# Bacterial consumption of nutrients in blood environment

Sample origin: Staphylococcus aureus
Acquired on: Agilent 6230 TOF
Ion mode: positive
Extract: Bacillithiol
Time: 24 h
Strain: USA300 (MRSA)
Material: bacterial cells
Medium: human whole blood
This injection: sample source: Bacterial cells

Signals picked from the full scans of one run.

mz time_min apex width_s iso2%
173.033 5.67 1.8e5 82 -
180.102 5.69 1.2e5 109 -
294.943 5.92 1.1e5 68 -
158.966 5.94 1.5e5 71 -
190.048 5.99 1.7e5 105 -
104.107 6.00 3.9e6 21 -
105.106 6.02 3.5e5 45 -
546.357 6.07 1.1e5 13 7
106.046 6.15 1.5e5 126 -
544.341 6.15 5.8e4 13 -
90.977 6.17 4.1e5 104 -
105.043 6.20 2.6e6 171 -
132.004 6.24 2.9e5 106 -
123.062 6.24 1.6e5 171 -
149.020 6.29 1.2e5 105 -
542.325 6.29 6.1e4 12 -
586.312 6.34 1.6e5 13 6
518.326 6.35 5.4e5 13 6
122.059 6.39 2.5e6 171 -
154.060 6.39 2.8e5 20 -
64.017 6.42 2.0e6 172 -
132.077 6.42 4.9e5 24 -
81.032 6.44 1.1e6 173 -
139.075 6.47 5.6e5 171 -
174.942 7.05 6.9e4 106 -
116.072 7.10 9.8e4 13 -
701.497 7.12 5.3e5 12 10
717.471 7.14 3.9e5 13 17
242.930 7.14 9.1e4 80 -
60.077 7.29 6.4e4 10 -
258.905 7.39 6.9e4 105 17
188.132 7.44 7.1e4 33 -
147.126 7.54 5.8e4 11 -
164.996 7.64 6.3e4 109 -
147.980 7.77 1.3e5 109 -
204.128 7.80 7.4e5 29 1
190.916 7.80 8.1e4 73 -
242.085 7.80 5.6e4 28 10
162.116 7.87 1.1e6 50 -
200.073 7.87 4.6e5 45 -
